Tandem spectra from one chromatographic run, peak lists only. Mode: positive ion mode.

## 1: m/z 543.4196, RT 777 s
peak_mz;int
144.9212;67
217.1929;73
248.2383;81
287.8253;80
302.2218;66
311.2836;73
312.9798;66
322.2431;74
341.2153;76
364.8304;71
370.9725;85
435.8479;71
452.0893;76
455.3538;66
513.9201;67
541.1415;83
541.4028;87
543.4176;1000

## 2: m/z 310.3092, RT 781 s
peak_mz;int
110.0938;100
135.0822;100
139.1108;91
156.9831;93
164.8754;101
165.1560;111
170.1541;106
188.0214;114
188.0687;103
214.0929;98
225.9354;101
247.2496;114
255.8623;111
269.1882;98
273.8654;91
280.1678;100
292.0966;109
310.3080;1000

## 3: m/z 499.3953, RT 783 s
peak_mz;int
184.7811;94
184.8865;94
188.1822;103
211.9286;90
213.0587;106
231.1459;102
238.0568;90
296.2011;94
298.9649;92
310.8732;125
318.9969;95
337.1662;92
339.0339;90
377.0151;113
385.7920;109
461.2982;105
496.8770;98
499.3932;1000

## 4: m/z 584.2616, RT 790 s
peak_mz;int
227.1157;69
241.1323;23
269.1031;50
270.1017;21
271.1056;34
271.1419;32
284.1113;22
285.1222;27
286.1307;199
287.1354;40
288.1440;40
297.1214;38
299.1379;1000
300.1412;258
301.1538;103
510.2172;20
582.2458;25
584.2598;90

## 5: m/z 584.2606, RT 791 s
peak_mz;int
213.1020;22
227.1176;46
240.1230;26
241.1291;22
269.1060;47
271.1058;37
271.1406;42
285.1178;25
286.1313;134
287.1364;38
288.1441;24
297.1196;61
298.1287;44
299.1377;1000
300.1410;219
301.1504;71
302.1544;23
584.2552;44

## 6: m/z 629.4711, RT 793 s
peak_mz;int
180.1121;124
193.1261;143
223.0670;137
225.1173;139
239.0606;133
249.1408;144
299.1294;158
331.1003;152
335.2380;131
336.2469;126
343.2195;315
344.1033;148
355.0620;169
356.0681;204
371.1099;169
626.4318;139
627.4503;415
629.4740;1000

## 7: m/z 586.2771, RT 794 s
peak_mz;int
211.0859;23
259.1435;20
271.1091;25
273.1225;22
273.1598;56
286.1308;184
287.1321;43
288.1453;348
289.1510;72
297.1238;39
299.1381;880
300.1408;164
301.1540;1000
302.1558;165
584.2643;27
586.2733;51

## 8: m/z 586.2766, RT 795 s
peak_mz;int
211.0858;24
241.1340;24
271.1084;39
273.1214;29
273.1582;30
286.1305;233
287.1346;51
288.1454;266
289.1499;58
299.1386;1000
300.1416;210
301.1540;937
302.1565;183
303.1605;25
586.2776;53

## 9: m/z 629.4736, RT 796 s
peak_mz;int
152.0784;205
199.0145;124
221.1891;119
233.0052;109
238.1550;136
239.1530;112
280.1644;100
309.6617;143
331.1038;119
332.1025;192
334.1182;127
335.1314;195
341.9498;104
351.2507;114
406.8183;109
612.4503;104
627.4496;216
629.4742;1000

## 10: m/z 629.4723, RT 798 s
peak_mz;int
166.0897;145
248.0910;108
275.2026;106
295.0665;108
302.0731;120
310.9889;120
327.1894;113
333.1166;214
343.1040;171
347.0597;106
356.0902;113
411.3208;131
433.1504;111
465.2516;134
611.5525;108
626.4081;108
627.4550;534
629.4721;1000

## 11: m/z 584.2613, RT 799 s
peak_mz;int
225.1010;34
227.1132;26
229.1353;34
253.0971;35
257.1260;37
259.1401;34
271.1073;27
286.1286;189
288.1458;139
289.1479;38
297.1222;53
299.1376;1000
300.1409;255
301.1530;514
302.1561;83
462.2089;31
463.1914;28
584.2616;28

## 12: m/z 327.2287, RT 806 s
peak_mz;int
116.9723;67
130.1239;73
190.0491;68
192.8712;101
199.1182;81
210.8859;79
221.2333;80
230.8648;102
233.8983;85
240.8743;67
243.8903;86
245.8747;68
256.2639;71
266.1701;68
284.2937;86
285.3027;76
325.2103;174
327.2296;1000

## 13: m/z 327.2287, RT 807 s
peak_mz;int
118.9691;81
143.0868;87
149.1351;87
159.1221;102
168.9713;92
179.0041;92
181.0443;93
199.0257;83
202.8703;85
228.1487;89
234.1516;83
238.8855;81
251.9177;135
256.2699;115
284.2928;191
325.2154;172
325.3302;89
327.2281;1000

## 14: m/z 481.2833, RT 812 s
peak_mz;int
97.1052;114
160.9730;105
184.9949;103
191.8648;100
195.0664;98
198.9640;111
209.9770;130
224.0808;121
242.9272;105
258.0257;103
299.1264;109
339.0705;116
343.1823;107
379.2456;103
382.3679;102
391.0375;112
478.3854;107
481.2822;1000

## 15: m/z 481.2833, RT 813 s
peak_mz;int
122.1139;122
123.0360;115
149.0249;103
158.0658;107
192.1099;91
201.0217;112
217.0463;95
217.1634;91
223.0139;98
239.2329;95
245.8918;105
250.9388;93
315.1565;112
357.0885;107
391.2340;105
425.1905;105
441.2993;96
481.2824;1000

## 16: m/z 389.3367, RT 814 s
peak_mz;int
136.1214;93
137.0995;87
149.0226;1000
152.1127;70
161.1319;132
167.0323;118
189.1296;66
216.1362;71
219.1304;87
227.1740;89
261.2285;87
264.0826;83
273.1126;75
303.1588;75
336.2325;83
355.2766;93
387.1701;85
389.3419;225

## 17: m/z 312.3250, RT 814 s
peak_mz;int
106.0684;92
116.1074;90
121.0268;92
152.9990;109
153.9767;105
186.9708;105
188.0650;102
193.0892;100
196.1339;99
197.0983;100
199.0706;115
225.1652;94
227.1381;97
255.2267;110
265.1562;92
266.1508;134
284.1074;97
312.3225;1000

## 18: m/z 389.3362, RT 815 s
peak_mz;int
118.1078;98
121.0268;165
145.0671;82
149.0230;1000
150.0263;157
153.0750;82
182.9859;85
197.1401;90
211.1452;149
215.1266;97
227.9806;91
235.1095;84
279.1970;90
329.2888;94
340.2611;127
343.1578;95
343.3001;88
389.3400;143

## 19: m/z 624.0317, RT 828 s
peak_mz;int
289.9396;29
291.9388;22
311.9478;30
331.9545;29
351.9604;48
393.9674;52
411.9766;23
455.9882;37
475.9919;54
477.9909;74
540.0054;151
541.0140;21
558.0129;44
622.0290;1000
624.0345;30

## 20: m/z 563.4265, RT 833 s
peak_mz;int
116.9850;103
148.0074;118
184.8857;117
242.9086;94
261.8875;90
277.1779;90
281.1334;90
284.8272;96
309.9906;103
310.3054;112
339.0449;106
404.1402;91
406.1006;100
418.2187;91
429.1797;93
439.9364;91
477.1589;111
563.4290;1000

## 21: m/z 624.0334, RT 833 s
peak_mz;int
393.9684;44
413.9761;26
415.9743;29
455.9835;66
457.9770;21
475.9897;34
477.9860;55
540.0061;120
541.0034;31
558.0120;50
622.0282;1000
624.0272;28

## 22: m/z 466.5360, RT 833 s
peak_mz;int
142.1231;124
158.9692;126
159.1146;141
165.1048;120
168.0783;135
172.0077;122
213.1948;129
217.1048;139
223.9975;126
262.1835;131
273.1353;131
298.3531;118
330.1659;122
337.1115;143
348.2975;133
421.2893;118
464.3071;203
466.5334;1000

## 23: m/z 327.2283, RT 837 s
peak_mz;int
116.9727;89
158.9642;44
163.1593;45
165.1161;43
192.8738;95
215.8905;59
220.8649;108
226.0549;43
230.8813;44
233.8948;72
234.8972;62
240.8756;43
243.8806;108
257.2758;43
261.8891;48
285.1436;53
325.2142;164
327.2289;1000

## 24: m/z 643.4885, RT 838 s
peak_mz;int
97.0288;172
176.1013;121
180.1175;129
249.1442;209
261.1403;129
265.1141;154
283.0129;129
315.9545;152
346.2084;127
349.2330;123
357.6522;123
367.2104;125
375.2302;131
407.2110;135
443.1483;143
517.3908;131
641.4785;459
643.4880;1000

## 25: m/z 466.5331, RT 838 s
peak_mz;int
136.8297;85
140.9053;103
153.0187;91
173.0051;92
178.0056;93
181.0551;111
181.0872;96
184.9757;99
188.9984;98
195.0364;83
214.2499;92
231.0855;93
313.2081;108
331.1708;85
377.0730;92
410.2531;92
464.3039;96
466.5331;1000

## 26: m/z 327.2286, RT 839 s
peak_mz;int
115.9669;41
135.1200;46
140.9974;41
158.9605;62
165.1125;44
186.2213;53
199.0089;47
201.8878;40
210.8840;55
217.8875;39
230.8653;56
233.8961;55
235.9240;50
245.8730;81
256.8902;46
261.8926;57
325.2133;79
327.2293;1000

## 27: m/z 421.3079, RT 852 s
peak_mz;int
147.1648;80
153.0546;216
174.9910;98
182.8974;82
193.0784;84
195.0705;95
196.0005;89
227.0634;91
267.0406;83
309.1912;100
321.1428;167
329.2456;95
344.6682;83
349.0105;86
359.2030;86
365.2455;256
366.2540;112
421.3084;1000

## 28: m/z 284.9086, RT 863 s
peak_mz;int
115.9632;452
116.9723;296
192.8721;558
193.8730;207
194.8686;396
202.8682;334
210.8843;1000
211.8816;195
215.8887;281
220.8688;267
222.8691;295
228.8959;310
230.8698;247
232.8658;192
233.8979;358
235.8943;288
238.8809;202
243.8864;169

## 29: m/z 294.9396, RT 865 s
peak_mz;int
112.9952;131
115.9630;1000
116.9777;149
117.9585;448
119.9533;275
140.9834;105
158.8943;103
158.9620;180
159.9660;107
177.1257;124
192.8769;121
211.9492;166
221.1096;98
229.0989;112
229.9586;142
247.9631;168
292.2568;109
293.1035;112

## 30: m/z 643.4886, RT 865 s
peak_mz;int
138.9024;120
184.8949;186
193.1172;128
253.1956;115
271.2570;130
308.8862;122
343.2212;289
348.2210;115
351.2535;135
373.2428;113
427.1486;137
443.3039;126
457.3581;113
473.1939;115
640.4000;156
641.3170;124
641.4766;120
643.4910;1000

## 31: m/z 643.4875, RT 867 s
peak_mz;int
57.0418;71
176.0593;76
184.8895;76
219.1837;81
258.9016;124
307.1143;87
327.2254;128
343.2163;77
349.2349;76
357.0289;83
371.1527;83
371.2090;72
529.3876;89
535.1888;75
640.4091;139
641.4755;188
641.9260;72
643.4910;1000

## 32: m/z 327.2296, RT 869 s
peak_mz;int
140.9810;90
158.9584;102
166.9953;98
202.8732;89
210.8803;122
215.8887;82
217.8829;95
222.8573;150
228.9066;89
230.8856;77
233.8984;136
235.8952;261
240.8724;130
243.8842;262
245.8780;112
261.8961;201
325.2141;221
327.2289;1000

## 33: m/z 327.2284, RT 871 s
peak_mz;int
115.9664;76
158.9605;69
186.2204;102
192.8732;73
215.8860;109
217.8862;139
220.8693;82
222.8593;74
228.8963;87
230.8713;69
232.8566;89
233.8978;84
235.8948;80
238.8738;90
261.8989;79
263.8990;100
325.2103;174
327.2278;1000

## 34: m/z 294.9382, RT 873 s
peak_mz;int
109.1014;101
111.0973;112
115.9632;1000
117.9588;607
118.9585;179
119.9550;200
121.9494;113
131.0834;123
133.9744;148
157.9861;96
169.0903;99
173.0943;96
208.9906;107
211.9458;109
229.9572;258
233.9484;110
243.1228;97
247.9661;336

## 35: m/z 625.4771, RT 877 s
peak_mz;int
204.9640;123
219.1373;150
231.1224;123
284.8150;169
327.1573;134
330.2276;245
332.2324;234
393.9401;127
393.9786;139
395.9666;120
455.9138;139
477.9921;118
539.9972;291
622.0234;1000
623.0322;565
623.3751;551
623.4627;768
625.4787;291

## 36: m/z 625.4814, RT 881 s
peak_mz;int
222.1276;148
242.0794;150
276.1766;177
289.1118;144
330.2148;187
332.2328;320
333.2328;227
413.9843;218
416.0312;144
498.2434;146
540.0066;196
542.0163;283
559.0184;174
622.0281;791
623.0342;512
623.3804;706
623.4617;1000
625.4824;939

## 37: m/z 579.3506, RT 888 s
peak_mz;int
158.9611;203
159.9711;118
175.0270;122
190.9014;116
209.1171;124
255.0557;118
281.0239;124
287.1616;138
308.1007;124
320.0489;128
328.2479;126
343.1350;150
383.2086;116
388.2093;130
463.1367;114
493.2380;140
577.4395;126
579.3483;1000

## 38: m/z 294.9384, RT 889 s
peak_mz;int
111.9243;88
115.9644;1000
115.9864;85
117.9589;466
118.9630;166
119.9554;116
125.9615;81
133.9721;165
158.9664;234
162.1025;95
186.9738;91
195.9645;83
200.1240;114
211.9428;121
213.9457;133
229.9546;209
247.9673;83
249.9640;164

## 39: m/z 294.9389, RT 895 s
peak_mz;int
100.9605;95
101.0205;88
115.9639;1000
116.0691;100
116.9657;96
117.9589;428
119.9552;261
133.9742;213
154.1177;92
187.0310;96
197.1323;85
211.9463;122
229.9568;258
230.9712;114
231.1374;85
231.9519;87
247.9643;109
249.1761;122

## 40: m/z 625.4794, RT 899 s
peak_mz;int
177.0521;133
191.1056;142
196.9476;144
201.0132;156
267.0725;133
331.9581;146
371.1713;151
393.9752;133
402.1646;126
414.0341;121
540.0002;199
552.2861;126
597.3024;128
622.0242;487
623.0370;211
623.3679;666
623.4680;201
625.4726;1000

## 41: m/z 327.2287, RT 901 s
peak_mz;int
98.9612;109
115.9650;119
192.8720;128
210.8779;98
215.8886;117
220.8730;95
222.8745;98
228.8945;179
230.8716;114
233.9015;213
234.9006;109
235.8927;175
238.8758;150
243.8846;188
256.8877;115
264.8975;111
325.2198;136
327.2299;1000

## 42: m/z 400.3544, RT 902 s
peak_mz;int
144.9954;59
171.1123;62
172.1320;101
187.0008;71
189.0040;71
190.1124;67
227.0065;66
242.2401;67
263.0889;57
272.7746;69
283.1770;59
289.9334;66
311.0099;62
352.9541;68
355.1847;86
384.3881;61
398.3423;83
400.3574;1000

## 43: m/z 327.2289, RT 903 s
peak_mz;int
116.9679;89
186.2213;105
192.8699;227
215.8916;140
217.8878;146
220.8673;226
228.8947;166
230.8646;154
233.8996;197
235.8949;150
238.8793;190
240.8780;99
243.8819;212
245.8826;117
252.9088;129
261.8940;243
325.2146;157
327.2277;1000

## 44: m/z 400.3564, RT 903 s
peak_mz;int
126.9652;80
131.0470;90
153.0411;91
158.9720;86
162.0494;91
172.1332;165
180.0058;84
193.0233;80
244.8740;96
262.9763;117
284.2520;128
290.1978;87
309.1819;118
310.1977;105
313.9443;94
343.2271;84
385.3348;104
400.3572;1000

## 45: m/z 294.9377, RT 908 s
peak_mz;int
98.9632;79
115.9629;1000
116.9745;83
117.9596;876
119.9543;231
121.9523;89
127.9593;89
133.9720;232
135.9659;84
148.0246;93
158.9676;113
182.9970;87
211.9451;92
229.9539;210
237.1324;83
247.2093;104
247.9670;92
278.1357;85

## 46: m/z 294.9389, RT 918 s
peak_mz;int
59.9821;105
94.9452;88
97.9544;94
115.9633;741
116.9748;134
117.9580;1000
118.9609;85
119.9571;208
121.1079;98
126.9674;85
135.9732;108
136.9694;81
205.9642;94
229.9566;201
230.8743;83
247.9709;137
270.9852;95
274.3429;91

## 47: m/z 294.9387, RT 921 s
peak_mz;int
97.9513;98
98.9592;108
115.9639;914
116.9650;100
117.9598;1000
119.9547;219
126.9807;103
133.9730;192
137.0973;108
144.0396;130
197.9616;103
198.1323;100
211.9474;202
229.9583;152
231.9533;148
247.9596;136
249.9575;94
254.1419;103

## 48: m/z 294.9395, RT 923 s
peak_mz;int
71.0664;76
98.9572;143
115.9638;1000
116.1055;84
116.9706;90
117.9599;851
118.9606;90
120.0427;82
133.9738;173
158.9610;145
166.1821;78
195.1055;93
211.9451;80
229.9577;284
230.0714;83
231.9503;161
247.9657;102
249.9662;151

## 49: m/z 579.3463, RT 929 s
peak_mz;int
101.0742;103
155.0688;92
184.8866;107
205.0009;91
273.0667;96
277.1417;107
327.2244;165
328.2546;143
333.1888;103
342.2073;96
344.1516;112
373.2289;168
393.0488;105
411.3571;118
493.2241;98
493.2638;112
577.3546;103
579.3489;1000

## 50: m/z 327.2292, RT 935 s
peak_mz;int
117.9581;125
158.9643;151
210.8836;152
216.8926;115
217.8843;109
220.8671;114
221.8708;106
222.8653;134
228.8966;142
230.8686;108
233.9007;259
235.8941;124
245.8771;156
251.9084;171
261.8886;124
263.8902;124
325.2151;114
327.2283;1000

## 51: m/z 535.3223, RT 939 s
peak_mz;int
163.9145;137
185.0598;168
199.0549;188
240.1226;195
249.0347;154
258.1154;149
290.8041;293
318.7870;324
336.8073;188
349.1369;176
355.2524;159
381.7954;245
404.8045;144
409.2116;185
411.1802;137
517.2424;151
519.2923;149
535.3240;1000

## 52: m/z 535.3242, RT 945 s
peak_mz;int
97.0661;114
132.0979;125
179.0415;107
242.1288;109
259.1158;142
265.2503;140
295.1214;102
301.2137;228
307.8074;114
318.7889;168
327.0171;102
332.0181;111
335.8102;116
336.8039;166
338.1125;131
341.2191;106
395.8005;112
535.3231;1000

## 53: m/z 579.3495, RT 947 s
peak_mz;int
170.9071;71
175.0323;88
181.9472;77
184.0661;92
215.9119;74
231.1433;77
245.0825;82
271.1490;94
273.1416;117
316.0399;74
320.1061;98
325.2262;85
408.2192;112
414.0067;88
414.8564;74
485.2626;80
576.4132;85
579.3481;1000

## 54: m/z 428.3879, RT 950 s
peak_mz;int
111.1140;54
126.9629;48
158.9633;102
167.0390;50
184.9759;56
189.0134;57
202.0971;47
213.0502;55
247.0716;51
313.2155;51
317.1290;48
319.9207;69
339.1587;51
359.1842;57
383.3017;52
412.3618;48
425.2279;48
428.3867;1000

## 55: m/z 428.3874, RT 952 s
peak_mz;int
119.9972;112
158.9629;133
167.9912;88
190.0031;85
211.1354;87
215.0367;82
226.9500;80
232.0661;85
255.0559;80
261.0621;87
279.0417;106
293.2501;90
297.3353;87
316.2027;91
326.9026;90
414.3620;101
425.3433;109
428.3884;1000

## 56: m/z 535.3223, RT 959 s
peak_mz;int
95.0848;119
158.9619;141
255.0652;114
280.8773;119
281.1039;112
282.2748;110
315.1380;102
336.8028;102
354.9826;97
365.2030;98
372.0495;109
409.7949;119
424.7938;97
426.8046;141
442.7977;98
453.7887;124
461.0173;97
535.3240;1000

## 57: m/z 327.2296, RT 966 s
peak_mz;int
123.1222;51
158.9652;43
187.1206;58
210.8844;45
214.2531;43
215.8898;97
220.8654;52
225.9985;43
232.8629;91
233.9066;70
241.8815;42
245.0326;58
251.9105;50
257.1487;45
261.8940;73
279.9818;46
325.2105;256
327.2299;1000

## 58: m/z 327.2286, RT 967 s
peak_mz;int
110.8711;89
123.0780;77
155.0838;91
158.9622;480
185.0921;91
190.8971;86
203.8926;90
208.0432;79
210.8884;95
228.8868;81
230.8725;109
239.8731;82
251.9477;94
291.1261;105
297.1361;86
310.2290;90
325.2115;172
327.2284;1000

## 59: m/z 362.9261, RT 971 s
peak_mz;int
90.9784;108
106.0626;105
126.9698;85
158.9630;1000
161.0188;96
161.0995;101
184.9843;85
203.0537;110
224.9627;82
226.9502;410
252.1753;85
261.1584;96
289.2202;82
309.8864;83
325.2085;106
360.1913;98
361.1803;121
361.2710;90

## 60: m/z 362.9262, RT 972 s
peak_mz;int
116.0561;98
118.0886;82
147.1191;107
158.9634;1000
161.1195;96
168.1069;80
175.0348;105
198.9923;82
214.0960;108
226.9508;248
227.9600;102
228.9544;83
235.2044;91
238.1154;87
258.3039;87
278.1356;95
300.2918;90
361.3575;148

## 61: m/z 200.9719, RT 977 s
peak_mz;int
96.9372;1000
97.9409;173
102.9494;109
114.9462;408
115.9812;105
116.9714;97
124.0414;99
124.9529;120
137.9647;261
141.9321;216
142.9563;102
145.0769;100
154.0656;104
155.9724;227
159.9439;310
162.9539;105
177.9536;135
196.9116;107

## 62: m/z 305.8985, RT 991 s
peak_mz;int
127.8675;287
129.8840;252
132.9675;200
143.8560;321
161.8671;270
162.8760;280
172.8606;1000
173.8653;278
180.8871;277
190.8713;956
200.8680;381
201.8630;222
202.8728;207
208.8814;447
220.8657;252
226.8898;275
235.8681;273
246.8626;259

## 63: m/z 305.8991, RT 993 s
peak_mz;int
127.8690;172
143.8571;232
171.8674;159
172.8632;386
173.8714;311
174.9006;171
179.8813;156
180.8874;426
188.8745;167
190.8719;1000
200.8660;411
202.8689;161
208.8813;498
218.8693;288
226.8918;472
235.8842;217
246.8600;358
282.8806;172

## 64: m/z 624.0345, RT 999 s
peak_mz;int
393.9696;37
413.9767;25
415.9678;25
455.9845;31
475.9954;34
477.9868;67
540.0054;139
541.0068;24
558.0162;47
622.0294;1000
624.0312;33

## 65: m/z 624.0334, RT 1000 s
peak_mz;int
331.9542;25
393.9706;33
413.9772;26
415.9716;26
455.9867;22
475.9945;34
477.9888;54
540.0057;144
558.0142;47
622.0291;1000
624.0331;36

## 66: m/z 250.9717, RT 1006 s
peak_mz;int
69.9397;67
91.0521;62
99.9860;72
113.9633;184
115.9594;1000
116.9605;92
117.9592;233
133.9704;385
135.0082;67
165.0027;70
165.8720;72
165.9970;65
179.9201;64
190.8749;62
196.9169;65
211.9257;64
229.9628;103
243.8202;66

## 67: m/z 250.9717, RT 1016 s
peak_mz;int
98.9897;130
108.9622;72
113.9627;102
114.9601;106
115.9594;1000
132.9285;75
133.9685;455
134.9898;78
135.9695;80
150.9139;73
180.1816;69
184.9323;68
188.9466;70
189.1461;68
206.9208;92
208.8610;69
232.9112;91
242.9025;81

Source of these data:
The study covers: Homo sapiens, Rattus norvegicus
Acquired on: maXis
Preparation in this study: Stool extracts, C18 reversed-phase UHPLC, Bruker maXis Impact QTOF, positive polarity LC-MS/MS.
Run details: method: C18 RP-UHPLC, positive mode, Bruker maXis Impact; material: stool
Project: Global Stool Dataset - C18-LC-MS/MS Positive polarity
